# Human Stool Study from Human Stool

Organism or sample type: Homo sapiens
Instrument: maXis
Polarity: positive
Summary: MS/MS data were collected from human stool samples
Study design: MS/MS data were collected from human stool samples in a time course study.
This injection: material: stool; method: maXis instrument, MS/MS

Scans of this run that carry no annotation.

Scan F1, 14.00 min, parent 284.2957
{107.090, 15.2},{109.086, 16.9},{115.966, 39.5},{116.994, 16.4},{117.960, 29.3},{121.061, 15.0},{135.116, 16.2},{147.117, 22.9},{159.080, 17.6},{166.168, 17.3},{171.177, 17.1},{173.105, 15.9},{184.216, 15.0},{187.152, 15.9},{192.872, 44.3},{201.055, 28.0},{201.126, 16.4},{202.867, 34.9},{204.857, 16.4},{210.884, 100.0},{215.886, 42.9},{217.892, 20.3},{220.865, 26.8},{222.864, 25.9},{228.837, 14.8},{228.895, 27.0},{229.163, 16.6},{229.897, 15.2},{230.861, 15.0},{233.899, 73.2},{238.877, 35.1},{243.880, 21.5},{244.902, 17.6},{256.887, 15.9},{282.225, 45.5},{284.294, 26.8}

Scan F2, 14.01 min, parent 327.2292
{111.118, 6.2},{123.121, 5.5},{126.974, 6.2},{136.072, 6.6},{140.061, 5.7},{140.118, 7.1},{143.086, 6.5},{149.132, 5.6},{168.026, 5.5},{170.995, 6.0},{187.229, 5.4},{202.866, 10.4},{210.886, 10.7},{215.887, 9.8},{217.886, 10.2},{219.866, 6.6},{228.884, 6.6},{230.864, 6.0},{230.907, 6.6},{233.899, 13.3},{234.905, 6.6},{238.886, 6.8},{240.877, 8.5},{246.887, 5.8},{249.207, 6.0},{249.904, 6.2},{251.919, 6.1},{266.187, 6.1},{267.180, 5.5},{279.909, 5.7},{283.207, 5.6},{285.226, 6.5},{309.202, 6.5},{325.216, 15.2},{325.248, 6.0},{327.227, 100.0}

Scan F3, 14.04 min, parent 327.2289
{55.026, 6.1},{107.086, 8.1},{116.973, 11.5},{126.967, 5.8},{127.968, 6.2},{128.970, 6.9},{130.983, 8.5},{142.127, 6.8},{145.002, 5.8},{158.961, 6.8},{160.907, 6.0},{195.874, 6.1},{200.149, 6.1},{203.067, 6.8},{203.095, 6.6},{210.881, 10.4},{214.253, 9.5},{217.881, 8.2},{219.890, 6.0},{224.149, 6.3},{231.101, 7.9},{233.898, 13.1},{234.895, 6.3},{238.272, 6.0},{241.160, 7.3},{256.900, 6.8},{261.896, 7.9},{263.894, 6.8},{267.177, 6.0},{275.926, 6.1},{282.278, 6.7},{284.225, 6.7},{284.297, 6.5},{285.221, 6.7},{325.213, 9.3},{327.229, 100.0}

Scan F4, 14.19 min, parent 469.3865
{102.969, 7.4},{119.086, 8.0},{135.116, 6.8},{144.990, 9.4},{153.021, 6.5},{153.053, 6.8},{155.177, 8.2},{156.023, 8.8},{182.014, 7.3},{199.143, 10.2},{200.073, 7.6},{200.889, 6.5},{204.102, 10.2},{210.098, 6.8},{214.256, 7.4},{247.247, 7.9},{251.131, 7.1},{269.159, 7.1},{285.813, 6.6},{295.160, 6.8},{327.234, 6.8},{331.252, 7.7},{339.189, 9.1},{384.324, 8.2},{407.154, 6.2},{411.388, 6.2},{414.806, 7.6},{421.252, 9.4},{454.412, 11.1},{456.333, 9.9},{456.397, 9.3},{466.529, 9.3},{467.303, 7.4},{467.362, 8.9},{467.530, 18.8},{469.386, 100.0}

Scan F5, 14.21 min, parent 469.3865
{134.125, 6.9},{141.898, 9.6},{146.100, 6.9},{187.049, 9.6},{187.109, 9.6},{204.109, 7.9},{213.175, 7.1},{225.100, 10.8},{232.005, 7.1},{237.113, 7.9},{247.247, 7.6},{255.132, 6.2},{257.187, 7.2},{264.060, 10.8},{266.086, 8.8},{270.315, 7.2},{330.185, 6.9},{331.190, 8.8},{333.317, 9.1},{350.224, 6.2},{361.181, 9.3},{361.215, 12.6},{375.186, 8.1},{377.230, 8.4},{379.143, 6.9},{403.755, 7.7},{423.359, 6.4},{424.354, 9.3},{437.246, 13.4},{452.291, 7.6},{466.036, 9.5},{466.535, 7.9},{467.320, 17.7},{467.370, 9.3},{467.535, 17.6},{469.385, 100.0}

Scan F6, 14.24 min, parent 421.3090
{96.958, 6.4},{107.086, 6.7},{146.981, 15.1},{148.089, 6.9},{164.992, 7.1},{167.110, 7.1},{169.002, 8.1},{172.939, 6.7},{187.915, 8.1},{196.114, 6.5},{223.090, 6.0},{224.108, 7.1},{253.129, 6.5},{284.212, 6.0},{289.119, 6.3},{289.210, 5.8},{294.160, 6.9},{298.289, 6.7},{309.181, 21.5},{312.232, 6.7},{321.137, 16.3},{331.176, 6.8},{334.178, 6.5},{338.194, 6.1},{344.101, 6.0},{351.851, 8.3},{357.248, 9.8},{365.247, 23.7},{366.250, 8.6},{375.348, 7.4},{379.193, 5.7},{406.278, 8.0},{418.409, 8.6},{419.308, 8.7},{419.344, 6.9},{421.309, 100.0}

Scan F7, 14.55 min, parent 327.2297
{88.026, 11.4},{115.967, 11.9},{118.975, 10.4},{123.985, 11.6},{126.965, 17.1},{128.961, 11.1},{128.986, 8.6},{148.087, 10.8},{183.061, 11.3},{192.873, 15.6},{193.871, 9.9},{194.868, 11.4},{202.871, 13.1},{204.853, 9.6},{208.872, 9.6},{213.143, 9.9},{215.892, 35.5},{217.888, 16.4},{233.898, 33.7},{234.903, 9.8},{235.898, 17.9},{238.146, 9.9},{238.883, 16.7},{238.923, 9.1},{240.873, 11.1},{251.911, 11.8},{256.884, 9.3},{261.922, 14.8},{262.908, 10.1},{262.947, 9.8},{263.150, 8.8},{264.892, 11.6},{309.222, 11.1},{325.087, 11.6},{325.216, 11.6},{327.231, 100.0}

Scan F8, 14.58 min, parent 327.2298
{90.978, 14.9},{102.963, 9.7},{116.976, 9.9},{117.963, 11.7},{129.015, 10.2},{158.963, 18.1},{171.114, 11.5},{176.998, 11.1},{184.117, 9.9},{185.880, 11.1},{191.152, 10.6},{192.874, 21.1},{193.879, 15.1},{203.932, 12.9},{210.888, 12.9},{212.881, 10.4},{213.852, 10.4},{215.892, 21.9},{220.871, 27.1},{230.871, 10.2},{230.893, 10.2},{233.901, 27.8},{234.901, 17.4},{238.877, 18.8},{239.881, 10.6},{240.874, 18.8},{243.882, 22.2},{248.906, 11.7},{253.161, 10.0},{255.918, 13.3},{258.886, 10.4},{261.896, 46.6},{267.223, 11.1},{325.214, 23.1},{325.270, 10.4},{327.230, 100.0}

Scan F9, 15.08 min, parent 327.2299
{98.961, 23.5},{116.976, 26.2},{117.963, 10.7},{118.967, 13.9},{133.973, 10.4},{154.851, 10.7},{158.966, 15.3},{174.986, 10.4},{179.837, 13.9},{183.080, 12.0},{184.986, 12.2},{185.880, 11.8},{192.016, 12.2},{192.871, 12.4},{194.864, 18.1},{202.857, 13.7},{202.865, 11.1},{210.880, 19.8},{212.879, 21.6},{215.889, 16.3},{216.894, 11.8},{217.882, 31.4},{219.864, 12.9},{219.886, 12.4},{220.865, 18.5},{233.903, 34.7},{234.895, 11.3},{235.892, 13.9},{238.880, 15.2},{243.880, 14.2},{254.063, 11.5},{261.891, 12.2},{263.928, 13.1},{282.903, 12.9},{283.203, 13.5},{327.231, 100.0}

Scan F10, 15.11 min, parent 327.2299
{55.897, 9.4},{107.092, 11.2},{115.967, 11.4},{120.985, 12.9},{125.101, 12.2},{130.962, 9.4},{136.978, 9.9},{158.964, 11.8},{171.021, 9.9},{174.991, 11.0},{186.221, 9.4},{189.018, 12.5},{202.867, 11.0},{203.867, 10.1},{204.856, 12.0},{211.137, 9.9},{215.891, 18.2},{217.884, 11.2},{228.893, 9.6},{230.870, 17.5},{231.022, 12.0},{233.899, 21.0},{238.881, 18.2},{240.146, 10.5},{240.184, 12.9},{240.875, 12.7},{241.879, 9.4},{243.095, 9.9},{245.883, 11.8},{246.903, 9.9},{251.138, 10.1},{253.905, 19.3},{255.917, 10.5},{310.307, 12.2},{325.213, 28.9},{327.229, 100.0}

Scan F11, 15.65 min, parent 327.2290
{115.991, 16.9},{116.969, 16.0},{117.066, 14.2},{123.119, 13.9},{133.977, 14.4},{140.987, 14.8},{162.036, 16.4},{176.867, 13.7},{182.970, 15.5},{185.880, 15.3},{186.220, 12.8},{193.122, 12.8},{197.880, 13.3},{200.039, 14.2},{210.884, 21.6},{211.882, 14.2},{212.881, 23.6},{215.889, 42.5},{215.915, 13.7},{216.890, 12.6},{220.870, 26.3},{221.867, 14.2},{222.865, 22.9},{228.895, 14.4},{230.880, 19.6},{231.882, 13.7},{233.859, 15.3},{233.900, 40.7},{239.181, 13.9},{240.872, 13.0},{243.883, 23.4},{251.825, 13.7},{261.891, 26.1},{279.902, 13.9},{325.216, 15.5},{327.230, 100.0}

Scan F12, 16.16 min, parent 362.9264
{90.978, 9.1},{123.077, 6.1},{125.097, 5.6},{130.969, 9.1},{135.047, 5.3},{157.110, 6.9},{158.964, 100.0},{161.136, 7.5},{165.125, 8.5},{176.978, 5.5},{179.107, 5.6},{184.152, 6.6},{191.020, 5.1},{205.083, 6.6},{210.184, 9.0},{218.169, 8.8},{220.197, 8.5},{226.952, 37.3},{229.014, 9.1},{229.120, 6.8},{231.031, 8.1},{236.853, 7.1},{258.192, 6.4},{262.136, 9.4},{268.299, 8.2},{275.104, 7.8},{278.139, 6.9},{289.176, 11.1},{295.201, 5.2},{297.171, 6.2},{299.203, 9.4},{301.211, 7.4},{318.210, 8.1},{360.336, 7.8},{361.200, 7.9},{361.353, 7.8}

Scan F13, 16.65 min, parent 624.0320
{393.971, 3.7},{413.975, 2.4},{415.974, 2.4},{455.986, 3.2},{475.994, 3.1},{477.988, 7.4},{540.005, 11.9},{558.015, 5.2},{622.029, 100.0},{624.032, 4.2}

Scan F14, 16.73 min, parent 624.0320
{331.952, 2.1},{393.968, 4.0},{413.975, 2.1},{455.986, 2.9},{475.992, 3.3},{477.988, 5.5},{540.005, 17.1},{541.005, 2.3},{558.016, 4.6},{622.028, 100.0},{624.031, 3.3}

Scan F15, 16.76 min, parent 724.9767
{107.933, 15.5},{111.096, 13.9},{155.112, 13.9},{159.967, 12.1},{226.895, 13.3},{237.125, 11.9},{248.904, 12.9},{252.102, 12.3},{260.894, 14.5},{282.886, 14.5},{318.792, 20.8},{375.651, 11.7},{385.208, 14.1},{433.773, 15.5},{443.157, 12.9},{537.936, 17.3},{545.821, 14.9},{568.827, 13.9},{582.023, 19.4},{595.094, 16.9},{602.022, 12.3},{622.935, 13.5},{637.959, 26.4},{643.979, 12.7},{645.946, 13.1},{666.127, 13.1},{683.951, 20.4},{685.937, 12.3},{688.584, 13.1},{701.962, 100.0},{702.964, 16.5},{703.962, 49.8},{704.941, 15.9},{711.960, 16.1},{712.955, 13.1},{714.039, 13.5}

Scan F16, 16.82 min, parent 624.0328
{331.955, 3.1},{393.969, 4.6},{455.985, 3.0},{475.991, 2.9},{477.989, 5.5},{540.005, 13.4},{541.004, 2.0},{558.017, 4.4},{622.029, 100.0},{624.034, 2.7}

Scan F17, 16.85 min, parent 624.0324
{331.952, 2.0},{393.969, 5.0},{413.977, 2.4},{415.971, 2.6},{455.988, 2.6},{475.994, 4.1},{477.989, 6.2},{540.006, 15.3},{541.008, 2.5},{558.018, 5.6},{622.030, 100.0},{624.029, 2.3}

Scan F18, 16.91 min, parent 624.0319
{393.970, 3.2},{413.978, 3.2},{415.971, 3.1},{455.991, 2.7},{475.993, 3.3},{477.989, 8.0},{540.006, 13.6},{541.010, 2.3},{558.018, 5.5},{622.030, 100.0},{624.030, 2.7}

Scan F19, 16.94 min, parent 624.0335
{291.939, 2.1},{331.951, 3.6},{393.971, 3.6},{413.977, 2.6},{415.973, 2.7},{455.988, 3.9},{475.993, 4.2},{477.990, 7.0},{540.006, 15.4},{541.007, 2.1},{558.015, 4.4},{622.029, 100.0},{624.033, 3.2}

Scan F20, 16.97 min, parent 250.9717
{91.059, 8.3},{97.970, 10.4},{97.992, 7.6},{99.989, 9.7},{113.964, 20.1},{113.992, 8.3},{114.964, 8.6},{115.961, 100.0},{116.928, 7.8},{125.958, 9.2},{131.976, 7.9},{133.971, 39.6},{138.967, 8.1},{149.909, 11.1},{150.086, 8.8},{151.916, 8.3},{152.998, 8.1},{158.956, 9.7},{164.961, 8.6},{167.920, 12.9},{168.923, 8.2},{169.105, 10.0},{170.929, 7.6},{188.899, 7.8},{190.926, 9.0},{191.080, 10.3},{191.914, 8.2},{192.959, 9.2},{198.928, 7.8},{201.921, 9.0},{206.897, 8.5},{207.117, 8.5},{211.029, 7.8},{228.897, 8.9},{231.890, 7.9},{248.918, 8.8}
